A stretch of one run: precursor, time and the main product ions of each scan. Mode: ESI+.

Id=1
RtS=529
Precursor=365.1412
M/Z	I
365.1368	999
226.9510	264
90.9750	136
158.9655	69
85.1051	54
169.0501	54
305.1904	48
184.8815	47
230.1546	39
363.1785	38
124.0860	36
195.9727	36
236.9983	35
255.1160	35
140.0674	32
298.1395	32
347.2880	30
139.1125	29
$$$$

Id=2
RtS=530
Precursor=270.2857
M/Z	I
230.1392	999
134.9986	384
131.0473	339
148.0798	321
85.0975	277
253.0863	241
101.0275	232
163.0781	223
231.1478	223
222.9468	214
245.9749	178
265.9909	178
214.0960	169
145.0706	161
210.1068	161
228.1544	152
268.1209	152
$$$$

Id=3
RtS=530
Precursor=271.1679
M/Z	I
230.1390	999
271.1699	362
135.0015	247
189.1119	198
203.0556	154
252.1976	154
211.0924	137
231.1257	132
136.0603	126
209.1352	110
213.1318	110
123.0878	104
168.0319	99
212.0786	99
162.9049	93
184.8848	93
184.9326	88
$$$$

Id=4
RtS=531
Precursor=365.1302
M/Z	I
226.9520	999
158.9624	640
184.8902	582
296.1013	320
164.0644	301
157.0222	281
252.8779	281
161.1077	272
195.0759	262
195.9675	252
228.9328	252
277.0984	252
80.9488	233
303.1461	233
329.2127	233
326.3484	223
353.3141	223
363.1698	223
$$$$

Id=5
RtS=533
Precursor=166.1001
M/Z	I
166.0971	999
124.0853	705
148.0866	94
125.0667	67
84.0804	65
84.0439	58
107.0566	50
85.9845	39
80.9506	33
$$$$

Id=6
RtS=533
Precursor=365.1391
M/Z	I
365.1362	999
226.9527	233
158.9644	73
90.9774	72
184.8909	48
363.1633	47
318.8764	31
297.9904	30
137.0605	29
170.0300	28
82.9433	27
87.0418	26
228.9545	26
253.9346	25
266.0932	25
339.1383	25
243.1016	24
167.0369	23
$$$$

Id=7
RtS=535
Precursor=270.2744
M/Z	I
270.2764	999
230.1359	244
231.1262	79
242.1063	79
148.0884	76
230.8883	66
139.0735	63
143.0575	63
214.0819	63
211.0329	58
90.9770	52
82.9446	45
142.9533	42
148.0597	42
$$$$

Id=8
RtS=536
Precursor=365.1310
M/Z	I
365.1339	999
90.9728	102
226.9567	91
158.9626	90
184.8883	87
185.8943	46
304.3109	45
284.9984	43
174.9626	36
263.9545	36
298.9705	36
213.9852	33
197.0623	31
199.9835	30
336.1893	30
159.9580	28
134.9798	27
165.1224	26
$$$$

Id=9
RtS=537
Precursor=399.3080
M/Z	I
399.3081	999
233.0297	141
184.8890	118
262.7462	90
397.2844	90
284.8145	88
177.1157	85
113.8747	72
215.9967	72
226.9578	67
352.8070	65
148.0085	62
185.0912	60
299.0994	60
302.2180	58
353.7913	55
373.9738	55
397.1480	53
$$$$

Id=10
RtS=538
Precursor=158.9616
M/Z	I
90.9767	999
90.9400	63
108.9846	60
154.9854	48
$$$$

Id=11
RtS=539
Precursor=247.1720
M/Z	I
124.0862	999
148.0814	120
165.1112	106
125.0920	97
206.1278	40
$$$$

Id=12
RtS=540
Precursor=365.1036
M/Z	I
226.9533	999
158.9618	930
90.9769	560
252.8789	307
168.0369	301
87.0433	269
237.1174	238
363.1513	206
363.2730	206
164.0849	185
95.0453	180
239.0918	164
147.0144	159
151.0419	159
162.9983	159
215.0093	153
162.9067	132
363.1821	132
$$$$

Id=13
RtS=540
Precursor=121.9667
M/Z	I
121.9662	999
78.9127	133
103.9551	66
$$$$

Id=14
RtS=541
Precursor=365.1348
M/Z	I
365.1364	999
226.9545	125
158.9647	85
184.8878	64
227.9551	52
251.8059	38
191.0739	36
363.1348	32
300.0031	29
363.2137	28
196.7976	27
244.8524	27
111.0753	25
169.0322	25
305.1413	24
304.1701	22
82.9456	21
103.9303	21
$$$$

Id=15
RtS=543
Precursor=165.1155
M/Z	I
165.1122	999
124.0863	889
125.0898	174
148.0901	162
83.0593	145
91.0100	73
108.0548	66
125.0659	61
107.0570	59
84.0402	47
$$$$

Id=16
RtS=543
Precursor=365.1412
M/Z	I
226.9521	999
184.8903	513
158.9657	398
90.9725	309
159.9678	283
212.1001	265
252.8697	265
80.9483	239
296.9023	239
243.0890	221
164.0811	212
363.2143	212
173.0943	195
176.1033	195
208.8868	195
298.9543	195
307.1729	195
325.1628	186
$$$$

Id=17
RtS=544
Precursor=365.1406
M/Z	I
365.1370	999
226.9508	120
90.9757	114
252.8738	51
184.8924	29
158.9574	25
179.0717	18
333.0328	18
149.0243	17
193.9846	16
82.9479	15
245.1332	15
98.9194	14
243.1023	14
248.9726	14
257.1299	14
191.0163	13
263.0721	12
$$$$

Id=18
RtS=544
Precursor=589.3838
M/Z	I
587.5533	999
589.3865	178
$$$$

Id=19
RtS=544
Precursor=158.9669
M/Z	I
90.9762	999
117.9631	111
91.9811	85
135.9707	54
$$$$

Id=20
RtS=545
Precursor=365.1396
M/Z	I
365.1367	999
158.9626	218
90.9757	46
226.9515	42
185.0656	40
219.0665	39
243.0991	36
205.1592	33
276.1343	33
194.9928	32
296.1371	32
167.0338	30
184.8873	30
265.1806	30
298.8547	29
162.9985	28
227.9462	28
362.1565	28
$$$$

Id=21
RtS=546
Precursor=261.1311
M/Z	I
261.1312	999
90.9777	155
126.0265	119
136.0932	66
173.0304	66
218.1463	64
158.9542	59
91.9702	57
121.0972	52
201.0034	50
203.0774	50
189.0967	46
214.0140	41
198.9743	39
$$$$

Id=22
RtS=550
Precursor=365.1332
M/Z	I
365.1363	999
226.9521	178
90.9745	94
158.9625	67
252.8708	41
126.0263	28
239.9740	27
123.0676	22
253.9287	21
109.0648	20
287.9741	20
227.9832	18
191.0078	17
247.1222	17
216.9330	16
363.1618	16
306.1211	14
234.0019	13
$$$$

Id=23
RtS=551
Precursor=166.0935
M/Z	I
124.0867	999
125.0747	101
107.0604	70
149.0836	50
124.0603	40
$$$$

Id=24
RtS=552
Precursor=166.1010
M/Z	I
166.0973	999
124.0864	969
148.0856	163
125.0700	136
125.0866	103
83.0604	40
$$$$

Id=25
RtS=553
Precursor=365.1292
M/Z	I
90.9770	999
158.9648	662
226.9517	473
227.9548	139
184.8842	137
182.9666	90
355.0064	87
252.8760	73
141.0934	66
237.1140	66
363.1769	66
216.9203	61
243.0952	59
321.9184	59
222.0551	54
162.9893	52
294.9340	52
104.0039	49
$$$$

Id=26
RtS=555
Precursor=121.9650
M/Z	I
121.9675	999
107.0614	172
84.0632	153
$$$$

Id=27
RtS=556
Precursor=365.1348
M/Z	I
365.1361	999
90.9761	163
226.9462	44
158.9636	31
163.0735	26
363.1401	25
250.8820	18
129.1243	17
159.1161	17
243.0772	17
302.0196	17
145.0222	16
163.1073	16
297.0768	16
197.1956	16
195.9731	15
196.0994	15
123.0840	14
$$$$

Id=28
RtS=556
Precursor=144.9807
M/Z	I
121.9656	999
144.9826	282
131.9613	106
$$$$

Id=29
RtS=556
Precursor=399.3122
M/Z	I
399.3109	999
136.0080	69
397.3230	60
353.2298	54
188.0837	52
263.9582	52
162.8864	50
98.0947	49
195.9732	49
350.7959	47
148.0102	46
151.1495	46
107.9681	43
335.1483	43
90.9741	41
183.0572	41
378.0008	41
80.9462	38
$$$$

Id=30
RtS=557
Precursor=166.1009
M/Z	I
166.0973	999
124.0865	588
125.0815	61
125.0737	55
83.0579	40
148.0871	40
$$$$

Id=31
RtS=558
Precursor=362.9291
M/Z	I
90.9753	999
226.9521	919
158.9620	484
361.1448	435
137.1290	152
195.0964	148
295.9758	148
125.0924	139
92.9813	130
169.0404	125
224.0859	112
326.2272	107
347.3152	107
218.0977	103
305.1276	103
216.9186	90
231.9488	90
164.0373	81
$$$$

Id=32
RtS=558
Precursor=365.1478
M/Z	I
90.9768	999
226.9477	595
158.9688	516
252.0576	214
170.0246	204
227.9534	200
243.1141	181
252.8713	177
230.9560	158
252.1125	158
181.0532	149
138.9023	135
216.8492	135
227.0241	135
270.1125	130
351.0033	121
145.0258	112
182.8947	107
$$$$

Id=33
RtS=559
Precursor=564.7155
M/Z	I
226.9527	999
564.7192	448
282.2800	378
561.3210	343
562.3347	301
310.3091	299
562.3991	178
430.9230	155
90.9769	144
82.9435	134
158.9590	131
284.8130	115
281.2851	113
362.9176	110
252.8760	107
325.3208	105
195.9712	102
262.2520	102
$$$$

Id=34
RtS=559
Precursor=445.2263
M/Z	I
443.3315	999
443.2243	102
184.8858	97
181.0240	83
404.9901	83
195.9735	78
213.9778	73
399.9376	73
82.9437	70
121.0684	70
443.0555	70
208.8921	68
371.1567	68
167.0940	66
401.9782	66
169.0855	58
275.0842	58
399.2414	58
$$$$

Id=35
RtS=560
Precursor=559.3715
M/Z	I
226.9534	999
284.8097	646
337.0959	561
195.9610	512
163.1468	500
453.8481	463
544.4871	451
184.8935	439
191.9909	439
82.9436	426
297.1246	426
80.9474	414
132.9890	414
295.8915	402
351.1739	390
253.1339	378
536.8044	378
115.0784	365
$$$$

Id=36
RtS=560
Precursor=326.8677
M/Z	I
90.9765	999
158.9637	262
147.0151	123
191.0138	123
105.0046	120
181.0833	106
108.9896	85
261.0452	83
226.9268	76
127.0865	68
136.1203	64
190.8980	64
273.1454	57
88.0307	54
130.0777	54
137.0562	54
158.0653	54
87.0424	52
$$$$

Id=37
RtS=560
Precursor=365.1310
M/Z	I
226.9522	999
90.9766	527
158.9639	418
363.2030	153
195.9687	104
226.9186	104
187.8576	101
194.0009	98
355.7044	98
91.9772	87
129.9871	87
295.0956	87
322.8838	87
170.0253	85
294.9800	85
320.8574	85
244.0977	82
231.0616	76
$$$$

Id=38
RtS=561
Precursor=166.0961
M/Z	I
166.0967	999
124.0867	771
125.0837	107
148.0866	50
107.0590	38
83.0589	35
$$$$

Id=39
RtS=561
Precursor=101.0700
M/Z	I
101.0709	999
100.1104	165
100.0762	35
101.0228	23
101.1039	13
$$$$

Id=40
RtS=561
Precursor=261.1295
M/Z	I
261.1283	999
90.9767	172
152.9672	95
173.9880	60
80.9479	57
245.1644	57
203.1630	55
107.9523	53
101.0681	51
215.8921	51
146.0855	49
201.0872	49
218.1316	49
201.1363	46
158.9649	42
189.0942	40
126.0273	35
$$$$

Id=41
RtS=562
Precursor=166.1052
M/Z	I
124.0864	999
125.0820	113
148.0854	82
124.0662	49
$$$$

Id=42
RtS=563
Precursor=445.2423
M/Z	I
445.2370	999
443.3346	794
443.2469	139
399.2324	113
87.9774	111
226.9528	104
195.9663	87
343.6668	85
195.0961	78
250.0075	68
311.2548	68
316.1029	68
375.2174	68
82.9414	66
101.0727	66
161.0215	66
169.0292	59
80.9492	57
$$$$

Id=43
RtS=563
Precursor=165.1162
M/Z	I
124.0863	999
148.0865	416
125.0776	85
$$$$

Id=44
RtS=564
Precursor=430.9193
M/Z	I
226.9538	999
90.9763	676
429.2827	361
429.3153	342
158.9634	308
428.3054	238
87.9774	124
349.6973	101
135.0017	89
206.8935	89
412.3203	89
364.9767	86
107.9633	82
365.1451	82
93.0683	76
284.8095	73
312.2914	73
428.3548	73
$$$$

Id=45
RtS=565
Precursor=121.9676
M/Z	I
121.9652	999
91.0524	114
82.0604	90
$$$$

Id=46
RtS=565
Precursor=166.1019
M/Z	I
124.0868	999
148.0875	101
84.0457	53
125.0840	43
$$$$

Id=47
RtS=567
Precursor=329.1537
M/Z	I
329.1578	999
90.9774	453
149.0624	270
158.9645	250
207.1210	177
80.9498	90
312.3341	90
327.1170	90
89.0619	87
162.9103	82
166.0564	82
91.9803	79
92.9770	76
285.2861	76
111.0782	73
167.0880	68
283.1586	68
203.0176	65
$$$$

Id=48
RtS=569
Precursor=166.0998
M/Z	I
124.0866	999
125.0839	76
123.0921	42
125.0696	41
$$$$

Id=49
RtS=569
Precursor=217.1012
M/Z	I
90.9770	999
80.9472	750
173.9876	537
82.9427	450
171.0948	425
201.1271	387
148.9321	300
188.1236	225
$$$$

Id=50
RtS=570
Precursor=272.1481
M/Z	I
272.1503	999
230.1389	319
149.0752	189
148.0856	116
172.0895	109
135.0011	104
270.2762	97
231.1280	90
189.1108	76
161.0124	71
150.0715	66
214.1261	64
256.2691	61
242.1186	59
87.0399	57
243.2220	57
215.1225	52
256.0901	50
$$$$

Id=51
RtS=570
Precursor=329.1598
M/Z	I
329.1574	999
90.9764	618
149.0605	328
137.0593	155
293.1735	144
158.9629	130
255.1190	123
183.0614	96
240.9844	91
191.0150	85
195.9707	85
213.0515	85
309.6859	85
327.3853	85
270.0919	80
93.0696	77
255.0919	77
124.0875	72
$$$$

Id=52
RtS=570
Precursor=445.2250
M/Z	I
443.3354	999
399.2381	243
443.2266	158
107.9654	145
179.0650	140
333.1077	132
90.9768	106
400.2337	106
320.1754	104
226.9548	101
158.9646	98
331.9463	98
309.0502	93
130.1639	80
315.1026	78
237.1183	75
281.1397	75
352.9231	75
$$$$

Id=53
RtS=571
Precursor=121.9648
M/Z	I
121.9652	999
108.0688	64
$$$$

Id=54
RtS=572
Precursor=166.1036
M/Z	I
124.0868	999
125.0827	106
148.0874	84
126.0744	55
$$$$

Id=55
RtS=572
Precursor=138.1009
M/Z	I
138.1011	999
122.0574	106
120.0638	76
119.0666	70
121.0433	61
116.9734	55
$$$$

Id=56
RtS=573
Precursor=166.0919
M/Z	I
124.0869	999
148.0870	85
125.0805	74
$$$$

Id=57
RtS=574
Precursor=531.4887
M/Z	I
531.4872	999
226.9519	597
158.9617	125
90.9757	108
193.0827	77
337.1171	67
195.9695	66
294.9425	66
482.9310	59
216.9214	55
368.9550	50
298.0131	47
498.8426	43
263.9571	40
417.8027	40
331.9515	39
104.0086	37
132.9866	37
$$$$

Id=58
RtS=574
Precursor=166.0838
M/Z	I
124.0871	999
125.0736	98
84.0442	73
148.0864	46
$$$$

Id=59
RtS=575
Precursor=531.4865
M/Z	I
531.4835	999
226.9528	276
158.9631	80
90.9767	53
362.9279	38
414.9549	37
231.0620	33
298.9613	33
358.9771	31
398.0160	25
331.1243	24
529.2661	24
375.8784	23
188.9117	22
465.2206	21
216.9254	21
529.4232	21
195.9718	20
$$$$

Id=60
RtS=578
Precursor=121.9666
M/Z	I
121.9655	999
118.8998	94
83.0589	77
82.0657	54
$$$$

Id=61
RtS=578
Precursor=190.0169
M/Z	I
104.0088	999
87.9749	246
150.0962	135
147.0150	115
130.0211	84
183.9723	78
133.0733	74
149.0797	74
125.0739	67
165.9871	67
104.9989	61
122.0208	61
162.0891	61
121.9730	57
135.1023	57
190.0174	57
137.9929	54
$$$$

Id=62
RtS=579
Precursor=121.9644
M/Z	I
121.9648	999
85.0621	115
83.0592	109
81.0300	87
82.0637	87
$$$$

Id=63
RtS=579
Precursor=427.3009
M/Z	I
427.3006	999
90.9764	300
226.9516	299
425.2196	137
158.9425	86
190.9022	72
158.9641	71
255.1173	68
425.1783	65
386.9774	54
112.0877	50
357.1367	50
206.9793	48
80.0229	47
309.1797	45
213.0088	44
425.2866	42
265.1452	41
$$$$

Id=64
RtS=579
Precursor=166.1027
M/Z	I
124.0862	999
148.0912	103
125.0873	99
125.0733	81
107.0609	48
$$$$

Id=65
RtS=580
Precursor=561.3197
M/Z	I
559.3821	999
559.5169	683
561.3232	581
226.9535	141
90.9775	119
158.9677	83
558.5114	76
216.9228	73
559.2764	70
348.9426	65
337.0948	58
200.9520	57
317.8762	57
299.1147	55
457.2798	54
559.4545	54
281.2601	52
515.3231	51
$$$$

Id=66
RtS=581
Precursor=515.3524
M/Z	I
515.3506	999
184.8876	165
513.2384	93
231.0914	87
295.8920	82
399.9323	68
226.9519	59
345.2177	58
382.1943	58
140.0647	56
512.3073	56
370.0051	54
294.9400	51
308.9559	51
378.8238	51
375.3334	47
381.2317	45
327.1589	44
$$$$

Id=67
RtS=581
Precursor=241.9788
M/Z	I
107.9654	999
173.0017	714
106.9511	457
228.1337	343
144.0721	314
240.1471	314
158.9606	271
195.0941	257
$$$$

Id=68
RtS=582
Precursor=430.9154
M/Z	I
226.9509	999
429.2826	468
90.9770	263
158.9621	214
428.3093	207
265.0179	81
364.8886	81
406.0533	76
425.0482	76
234.0242	74
428.1964	64
159.9458	59
365.9684	59
429.1686	59
233.0291	57
147.0123	54
217.0760	54
277.1834	54
$$$$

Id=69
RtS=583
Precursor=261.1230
M/Z	I
126.0274	999
90.9768	726
125.0332	350
148.0137	350
158.9661	350
239.0032	350
186.0890	311
205.0721	311
203.1212	298
215.9939	298
151.0852	285
189.1103	285
216.1512	272
244.0846	272
259.1506	246
87.9724	234
191.9001	234
$$$$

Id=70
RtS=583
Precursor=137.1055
M/Z	I
137.1059	999
105.0698	87
97.0744	63
131.0630	47
121.0544	42
$$$$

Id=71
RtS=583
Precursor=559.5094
M/Z	I
556.3674	999
226.9491	639
352.9050	627
90.9774	616
515.3142	488
87.0415	476
158.9587	453
557.3743	453
310.2880	418
493.1880	395
213.9846	372
556.4641	372
368.9969	360
268.8666	349
326.8645	349
512.9005	349
390.8500	337
212.9981	314
$$$$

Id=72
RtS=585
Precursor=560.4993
M/Z	I
560.4987	999
226.9512	176
172.9911	98
90.9786	94
128.9442	72
413.9322	72
558.4050	70
327.3333	68
358.9544	68
547.0839	61
424.9246	59
558.3353	59
274.0786	57
96.0893	53
215.0448	53
345.1700	53
517.3539	53
183.9085	51
$$$$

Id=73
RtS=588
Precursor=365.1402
M/Z	I
365.1360	999
226.9492	122
90.9760	102
158.9635	54
363.1716	25
363.1345	22
152.9649	21
339.8759	20
135.0394	18
148.0921	18
158.1073	17
162.9942	16
277.1082	16
243.1053	15
298.1134	15
301.0100	15
322.9742	15
275.1658	14
$$$$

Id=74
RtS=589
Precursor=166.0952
M/Z	I
166.0968	999
124.0873	591
125.0895	104
125.0692	72
137.1103	41
84.0436	34
83.0589	31
$$$$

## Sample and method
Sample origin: Homo sapiens
Instrument: impact
Study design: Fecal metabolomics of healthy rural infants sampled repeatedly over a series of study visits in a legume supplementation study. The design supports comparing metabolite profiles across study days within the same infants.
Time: day 6
Material: feces
Extract: ethanol-water (9:1)
Clinical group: healthy
Method: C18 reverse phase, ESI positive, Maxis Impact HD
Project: Malawi Legume Study
